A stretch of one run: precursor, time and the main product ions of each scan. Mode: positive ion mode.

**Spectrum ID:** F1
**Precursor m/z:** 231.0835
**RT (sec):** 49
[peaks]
86.0954:8%
97.0623:9%
113.9633:6%
126.0566:6%
132.0267:7%
140.0738:6%
151.1125:6%
152.0226:6%
154.0975:4%
159.9696:4%
169.0509:4%
169.0838:4%
170.0803:5%
171.0797:5%
171.1110:6%
184.0823:6%
186.0014:6%
186.0753:6%
191.0509:5%
195.0613:6%
196.0953:7%
200.0994:6%
207.0745:5%
209.0328:8%
212.0951:7%
214.1051:7%
215.0880:9%
231.0862:100%

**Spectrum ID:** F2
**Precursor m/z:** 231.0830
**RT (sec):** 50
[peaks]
97.0643:5%
107.0848:4%
109.0258:5%
113.0607:8%
118.0868:7%
121.0257:5%
123.0779:5%
125.0393:7%
132.0691:6%
135.0423:6%
137.0565:7%
155.0666:7%
168.0690:6%
170.0706:5%
171.0978:9%
181.0467:5%
185.0778:4%
185.1683:6%
186.0953:5%
186.1160:10%
189.0431:5%
191.0061:8%
211.9273:5%
211.9921:4%
214.0663:4%
214.1221:6%
215.0879:5%
231.0848:100%

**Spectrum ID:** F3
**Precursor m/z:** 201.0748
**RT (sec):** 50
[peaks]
95.0525:15%
101.0601:16%
109.0639:13%
125.0594:34%
127.0212:16%
131.0174:18%
139.0751:11%
143.0335:12%
155.0586:14%
155.0792:9%
156.0746:8%
165.0628:14%
167.0656:8%
167.1335:18%
180.0199:15%
181.0854:11%
183.0284:15%
183.0629:28%
183.0997:22%
184.0946:27%
184.9677:9%
185.1168:12%
186.1200:13%
187.0836:10%
201.0731:100%

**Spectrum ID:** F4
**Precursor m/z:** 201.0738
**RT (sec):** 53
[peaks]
111.0421:8%
121.0637:9%
125.0613:9%
140.0683:9%
140.0852:8%
154.0903:8%
155.0686:19%
156.1029:9%
164.0825:9%
165.0557:7%
167.0946:7%
171.0701:9%
182.9741:7%
183.0666:7%
183.1095:8%
184.1362:11%
185.0399:5%
185.0820:6%
201.0737:100%

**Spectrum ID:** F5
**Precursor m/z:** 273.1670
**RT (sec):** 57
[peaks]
84.9583:4%
101.0576:3%
124.1222:3%
130.0893:4%
138.0354:4%
140.1085:4%
149.0606:3%
158.1231:3%
171.0616:3%
185.0952:3%
186.1091:3%
192.0294:6%
192.1022:4%
199.1331:4%
205.0760:3%
211.1673:3%
213.0580:3%
214.1180:3%
221.1546:3%
227.0819:5%
236.8444:3%
237.1113:7%
239.1199:3%
255.1529:4%
255.1759:4%
256.1165:13%
257.1155:6%
273.1676:100%

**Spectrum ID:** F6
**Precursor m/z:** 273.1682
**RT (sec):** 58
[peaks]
99.0286:3%
100.1105:3%
127.0741:3%
131.9704:2%
149.1336:2%
156.1184:3%
160.0629:3%
170.0807:4%
171.1104:4%
175.1033:2%
176.1199:2%
179.1026:3%
181.1290:4%
186.1116:10%
190.0516:3%
191.1480:3%
205.1077:2%
212.0573:2%
216.0836:4%
219.1698:3%
228.0541:2%
237.0736:3%
239.1691:3%
247.0097:2%
256.0012:3%
256.1172:3%
256.1586:3%
273.1661:100%

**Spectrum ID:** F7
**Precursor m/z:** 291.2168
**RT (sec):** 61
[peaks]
99.0783:100%
99.0975:26%
101.0584:36%
115.0769:44%
117.0903:47%
123.0455:40%
129.0507:30%
157.0911:31%
157.1200:59%
164.0820:36%
181.0863:28%
182.0695:27%
185.0000:29%
215.0612:27%
233.0350:24%
238.0792:28%
244.0817:29%
246.0638:26%
256.0456:32%
258.0579:30%
265.0568:24%
272.0739:31%
272.9197:28%
273.0440:29%
273.0895:60%
275.1032:23%
275.1940:24%
289.0883:46%

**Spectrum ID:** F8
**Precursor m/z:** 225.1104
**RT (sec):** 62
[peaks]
101.0585:8%
105.0340:13%
111.0589:16%
123.0420:11%
127.1102:13%
131.0751:13%
133.0433:12%
133.1035:8%
145.0601:8%
151.1117:11%
163.1121:13%
165.1249:10%
167.0306:9%
167.1062:7%
183.0758:10%
187.0698:16%
189.0030:14%
191.0327:7%
191.1038:11%
206.0761:23%
207.0608:16%
207.1067:12%
207.1391:18%
208.1116:7%
209.0370:6%
209.1172:16%
225.1097:100%

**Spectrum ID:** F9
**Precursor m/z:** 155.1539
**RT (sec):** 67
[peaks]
85.0618:1%
95.0524:1%
109.0603:3%
109.1019:4%
111.0786:1%
118.9450:2%
124.0474:2%
125.9601:1%
135.9465:1%
136.0722:1%
136.9534:3%
137.0604:4%
139.1158:2%
149.9838:1%
155.1541:100%

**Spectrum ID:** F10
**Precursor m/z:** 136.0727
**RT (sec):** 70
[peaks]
95.0844:5%
95.1172:4%
117.0355:12%
119.1132:9%
136.0723:100%

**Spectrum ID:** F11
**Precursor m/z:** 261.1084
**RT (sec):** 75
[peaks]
99.0433:17%
109.0630:7%
117.0677:8%
125.0915:13%
133.1050:7%
137.0966:9%
141.0995:7%
160.0953:7%
165.0910:12%
171.0834:7%
178.0760:9%
179.0698:12%
179.0924:6%
203.0587:8%
209.1634:8%
215.0635:8%
217.0708:9%
225.1459:8%
225.2065:7%
226.0812:8%
227.1272:8%
230.0152:8%
231.0320:8%
243.1135:7%
244.0596:7%
244.1566:7%
259.1718:7%
261.1070:100%

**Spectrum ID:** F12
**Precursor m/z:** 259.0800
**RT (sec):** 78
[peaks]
97.0678:5%
101.0588:5%
107.0517:7%
109.0662:5%
114.0879:19%
115.0723:4%
128.1023:5%
143.1080:18%
172.0435:6%
177.1240:6%
179.0695:8%
181.0784:5%
182.0572:5%
187.0528:5%
189.0923:5%
205.0753:5%
207.1041:5%
216.0367:5%
217.0831:4%
217.9888:5%
225.1474:10%
241.0810:6%
241.1353:6%
241.2244:6%
243.1240:9%
249.0334:4%
257.1279:5%
259.0789:100%

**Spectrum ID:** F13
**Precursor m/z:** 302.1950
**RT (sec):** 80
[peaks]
102.0907:58%
103.0935:47%
114.0920:100%
119.0479:28%
124.9301:29%
125.0630:32%
139.0375:32%
139.0882:37%
155.0837:46%
166.0506:26%
169.0849:52%
173.0200:30%
176.1514:25%
180.9997:28%
181.0373:31%
184.1651:30%
184.1838:32%
195.0586:35%
200.0402:28%
210.1254:37%
216.1109:37%
263.0780:35%
267.0908:33%
267.1668:27%
283.0634:26%
283.1415:29%
284.1063:29%
285.1333:26%

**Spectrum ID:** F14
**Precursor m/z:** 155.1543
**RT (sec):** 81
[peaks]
83.0863:1%
95.0564:2%
95.0827:3%
99.0372:1%
108.0895:2%
111.0434:2%
111.1059:1%
113.0575:1%
119.0504:1%
119.0928:1%
121.0608:1%
123.0475:1%
127.0731:2%
131.9733:1%
136.0379:2%
136.0728:3%
137.0226:2%
137.0551:4%
137.0964:4%
138.0997:1%
140.0264:1%
155.1538:100%

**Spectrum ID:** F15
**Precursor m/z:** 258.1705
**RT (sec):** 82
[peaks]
109.0997:7%
114.0892:16%
123.1147:8%
126.0905:12%
141.0948:6%
149.1378:13%
152.0745:7%
155.1055:7%
158.1606:12%
160.9927:10%
164.0768:6%
167.1403:7%
179.1133:7%
180.0912:10%
185.1166:6%
187.0575:6%
197.1082:10%
207.1056:9%
207.1355:8%
212.1308:7%
223.0647:6%
223.1233:8%
225.1481:10%
237.0862:7%
239.1224:7%
239.1597:10%
241.0702:7%
258.1704:100%

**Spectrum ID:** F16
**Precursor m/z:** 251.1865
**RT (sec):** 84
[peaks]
98.9822:12%
101.0583:11%
114.0923:11%
117.0522:10%
117.0887:23%
132.0734:12%
135.1004:15%
150.1058:14%
155.0852:11%
170.1192:12%
175.1344:21%
193.1215:14%
197.0836:14%
199.0780:13%
215.1288:17%
216.0509:12%
216.1300:10%
217.0697:10%
217.1116:10%
218.1209:10%
223.0900:11%
233.0203:10%
233.0724:15%
233.0996:17%
233.1729:22%
234.9498:27%
235.1563:17%
251.1850:100%

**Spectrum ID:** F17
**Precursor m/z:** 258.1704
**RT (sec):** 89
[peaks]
99.0924:3%
101.0594:4%
116.9862:5%
123.1124:5%
125.0963:7%
129.0541:3%
137.0957:4%
139.0741:3%
151.0516:3%
164.0748:4%
181.1144:4%
184.0754:5%
197.1191:4%
205.0723:4%
207.0247:3%
207.1363:6%
222.1148:5%
223.0973:4%
224.0577:4%
225.0701:3%
225.1578:5%
233.0172:3%
239.1758:3%
240.0841:4%
240.1258:4%
240.1602:5%
241.1477:4%
258.1721:100%

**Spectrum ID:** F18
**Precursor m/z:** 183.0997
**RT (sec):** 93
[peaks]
95.1034:3%
107.0506:4%
109.0633:3%
118.0763:3%
121.1000:6%
123.0823:7%
125.0571:10%
127.0714:3%
137.1457:3%
141.9587:3%
154.0180:3%
155.0666:3%
155.1080:5%
156.1458:3%
159.9871:1%
164.0283:2%
165.0898:16%
167.0408:6%
167.0697:5%
167.1047:2%
173.0814:3%
174.9838:2%
183.0988:100%

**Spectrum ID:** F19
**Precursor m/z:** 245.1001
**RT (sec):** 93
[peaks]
86.9949:4%
97.1006:6%
112.0556:4%
121.0285:5%
123.0406:5%
151.1136:4%
155.0956:3%
165.0535:2%
167.0768:5%
169.0402:4%
169.1211:3%
175.0782:3%
183.0986:4%
184.0985:4%
193.0868:6%
198.0893:3%
199.0559:3%
209.1125:4%
209.1564:3%
211.0608:4%
211.1326:4%
215.1241:3%
217.0747:4%
226.1263:5%
227.0217:3%
227.0869:5%
229.0686:6%
245.0983:100%

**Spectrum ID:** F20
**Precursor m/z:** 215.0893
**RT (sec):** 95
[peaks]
95.0479:5%
97.1059:7%
107.0838:6%
113.0617:6%
136.0747:7%
137.0631:7%
137.0965:6%
139.0729:6%
141.0531:3%
152.0923:9%
153.0900:5%
155.1070:4%
156.0670:6%
169.1640:4%
173.0771:4%
181.0855:32%
181.1243:6%
186.0234:9%
187.1838:5%
194.9973:4%
197.1199:4%
199.0431:4%
199.0936:9%
199.1778:6%
201.1928:3%
203.0917:6%
206.0797:11%
215.0893:100%

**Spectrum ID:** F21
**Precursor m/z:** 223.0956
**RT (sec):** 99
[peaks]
101.0626:6%
103.0391:6%
107.0733:4%
108.0441:7%
122.0525:6%
125.0027:8%
131.0817:6%
147.0609:11%
149.0569:5%
157.1240:4%
161.0780:11%
162.0624:11%
165.0746:24%
177.0871:6%
187.1014:5%
188.0992:6%
204.0082:6%
204.1187:2%
205.0353:4%
205.1049:13%
206.0434:7%
207.0165:4%
207.0839:12%
207.1514:7%
223.0936:100%

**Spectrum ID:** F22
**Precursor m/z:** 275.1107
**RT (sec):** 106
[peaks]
87.0453:3%
89.0221:2%
107.0671:3%
135.0905:3%
140.1095:2%
145.0737:3%
150.9734:2%
155.0644:3%
158.1162:4%
160.1374:5%
163.1031:3%
165.0817:2%
196.1414:2%
204.1269:4%
214.1507:2%
219.0188:3%
229.0219:3%
233.0841:3%
237.0398:2%
239.1648:3%
241.0722:4%
241.1784:3%
257.1975:3%
259.1136:4%
267.0775:3%
273.1245:4%
273.1663:23%
275.1101:100%

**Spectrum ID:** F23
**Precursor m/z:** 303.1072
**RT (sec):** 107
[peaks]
105.0563:6%
115.0955:5%
133.1602:4%
137.0616:6%
153.0894:6%
153.1060:4%
159.1125:5%
165.0551:6%
179.0771:5%
183.0662:6%
194.1291:4%
215.0204:5%
220.9858:6%
221.0658:4%
222.1089:4%
223.0844:5%
231.0426:11%
239.1775:6%
245.0940:8%
245.1243:5%
252.1674:5%
266.1362:5%
267.1253:4%
285.1305:10%
293.0894:5%
301.1579:9%
301.1832:13%
303.1033:100%

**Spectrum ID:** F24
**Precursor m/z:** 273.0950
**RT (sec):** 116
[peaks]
127.0352:3%
129.1041:3%
131.0735:4%
147.0421:3%
149.0829:3%
149.0952:3%
155.0647:3%
163.1104:3%
172.1023:3%
176.1332:3%
177.0598:3%
181.1276:3%
195.0656:4%
195.1016:3%
199.0690:3%
213.1193:4%
224.9821:3%
227.1316:4%
229.1114:3%
231.1828:4%
237.1470:3%
240.0481:3%
240.1483:3%
255.0649:3%
255.1499:3%
257.0966:3%
257.1367:3%
273.0957:100%

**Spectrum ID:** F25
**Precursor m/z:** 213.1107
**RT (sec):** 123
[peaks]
86.0351:19%
95.0825:8%
100.0857:8%
102.9496:9%
108.0879:8%
125.0591:10%
126.0753:11%
135.0801:12%
137.0598:18%
139.0372:8%
139.0777:8%
149.0555:10%
149.1042:7%
150.0630:14%
151.0368:7%
151.1490:7%
155.0677:9%
155.0979:5%
160.9867:8%
176.9812:12%
177.0890:10%
183.0237:9%
185.1122:10%
196.0918:7%
213.1112:100%

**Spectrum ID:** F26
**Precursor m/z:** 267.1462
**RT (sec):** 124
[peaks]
103.0414:77%
103.0736:18%
117.0909:19%
119.0739:25%
120.0813:19%
140.0314:44%
142.0906:16%
147.0658:25%
149.0959:16%
163.0977:48%
191.0931:33%
200.0793:17%
203.0572:21%
204.0706:16%
205.1063:22%
209.0920:19%
209.1164:60%
212.0022:18%
231.0778:19%
231.1348:19%
233.1014:100%
234.1026:16%
249.1097:25%
249.1453:34%
251.1077:31%
251.1894:84%
258.0486:17%
265.1307:24%

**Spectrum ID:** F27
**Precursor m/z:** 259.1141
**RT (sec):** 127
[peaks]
93.0694:6%
95.0489:11%
99.0410:4%
109.0660:3%
125.0985:4%
127.0780:6%
137.0995:4%
139.0744:4%
144.1089:4%
149.0937:3%
159.1022:4%
165.0988:4%
173.0771:3%
177.1220:5%
179.1057:5%
187.0929:9%
201.1074:7%
205.0888:6%
223.0535:4%
223.1383:6%
224.0968:4%
225.0111:5%
225.1105:7%
241.1079:6%
241.1469:4%
242.1772:8%
243.0717:4%
259.1159:100%

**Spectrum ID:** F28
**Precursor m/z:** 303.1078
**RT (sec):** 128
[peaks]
137.0592:27%
138.0611:4%
151.0705:1%
167.0686:1%
168.0512:1%
181.0664:1%
198.0632:1%
205.1088:1%
213.0937:1%
231.0837:3%
241.0892:1%
245.1026:2%
249.1127:1%
250.1556:1%
267.1219:1%
267.1964:1%
273.1167:1%
284.1764:1%
285.1030:1%
285.1481:1%
303.1051:100%

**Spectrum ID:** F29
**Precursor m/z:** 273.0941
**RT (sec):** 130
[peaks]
101.0588:1%
111.0790:1%
119.0998:2%
120.0519:1%
122.0854:1%
123.0819:1%
141.0913:2%
149.0630:2%
151.0771:1%
158.1223:1%
168.1001:2%
172.0733:1%
175.1139:1%
177.1013:2%
181.0594:2%
203.1197:1%
209.0606:1%
209.1217:1%
211.1367:2%
227.1053:1%
239.0942:1%
240.1259:1%
241.0890:1%
255.1261:1%
256.1173:1%
257.1027:1%
257.1401:2%
273.0946:100%

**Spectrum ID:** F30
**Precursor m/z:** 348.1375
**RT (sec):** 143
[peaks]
125.0600:2%
153.0538:9%
154.0613:4%
157.1232:2%
170.0599:2%
185.0816:100%
186.0849:9%
211.0778:8%
219.1144:2%
275.1108:13%
289.1272:8%
293.1236:2%
311.1302:3%
346.1963:2%
348.1343:22%

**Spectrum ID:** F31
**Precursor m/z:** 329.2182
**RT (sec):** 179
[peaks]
116.0691:5%
137.0605:6%
151.0744:5%
155.1063:12%
158.0933:5%
165.0680:5%
175.1204:17%
195.0837:5%
208.0590:4%
211.0768:6%
211.1671:4%
225.0930:6%
237.0931:17%
249.0874:4%
253.0850:4%
275.2020:4%
285.1179:4%
287.1276:15%
293.1122:5%
293.2200:4%
311.1279:11%
311.1894:4%
312.1330:9%
312.1796:7%
313.1446:10%
313.1745:5%
327.0845:4%
329.2187:100%

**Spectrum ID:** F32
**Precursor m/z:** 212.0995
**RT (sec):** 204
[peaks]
105.0331:31%
106.0372:3%
149.0592:100%
150.0625:13%

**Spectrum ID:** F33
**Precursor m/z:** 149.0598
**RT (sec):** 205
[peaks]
105.0333:16%
149.0593:100%

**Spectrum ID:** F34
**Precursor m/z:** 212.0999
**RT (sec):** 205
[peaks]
105.0329:32%
106.0370:2%
149.0596:100%
150.0636:11%

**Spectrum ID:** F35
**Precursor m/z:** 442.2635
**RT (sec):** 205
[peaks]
103.0400:3%
230.1354:3%
233.0783:100%
234.0831:12%
253.1634:3%
311.2044:3%
425.2361:8%
427.2897:10%
442.2659:17%

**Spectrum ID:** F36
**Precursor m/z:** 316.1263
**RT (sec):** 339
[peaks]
105.0332:11%
149.0599:100%
150.0632:14%

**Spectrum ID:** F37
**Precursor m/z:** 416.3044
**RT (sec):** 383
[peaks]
99.0793:5%
101.0945:2%
108.0850:3%
115.0744:6%
117.0906:100%
118.0938:7%
135.1015:5%
137.1070:3%
146.1111:3%
157.1212:3%
175.1327:65%
176.1367:6%
193.1433:2%
204.1517:2%
233.1739:37%
234.1790:2%
251.1848:3%
291.2175:11%
309.2283:5%
349.2574:6%
350.2592:2%
407.2993:3%

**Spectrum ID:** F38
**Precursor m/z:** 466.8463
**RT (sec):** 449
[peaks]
81.0292:5%
97.0637:3%
99.0795:44%
100.0827:4%
101.0598:3%
101.0959:9%
115.0751:21%
117.0907:62%
118.0989:3%
135.1024:3%
157.1223:100%
158.1242:8%
161.1161:4%
173.1155:3%
175.1323:50%
176.1369:4%
195.1466:3%
215.1642:31%
233.1750:33%
234.1756:3%
237.1732:7%
273.2032:9%
291.2160:20%
292.2218:5%
349.2580:10%
407.3000:8%
447.3329:3%
465.3325:17%

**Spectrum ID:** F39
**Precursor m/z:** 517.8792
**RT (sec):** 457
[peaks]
81.0311:6%
87.0427:9%
89.0589:7%
99.0804:49%
101.0963:10%
115.0748:21%
117.0902:54%
129.0896:4%
147.1025:8%
157.1219:100%
158.1251:10%
173.1177:5%
175.1317:41%
176.1356:8%
177.1149:5%
206.1399:4%
215.1653:28%
223.1540:9%
233.1757:29%
273.2034:8%
291.2177:19%
331.2473:8%
349.2585:9%
371.2366:4%
407.3035:5%
429.2795:6%
465.3417:6%
516.3284:7%

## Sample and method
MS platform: maXis
This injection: run type: blank
Data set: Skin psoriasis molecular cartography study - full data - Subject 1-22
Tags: Skin, Psoriasis
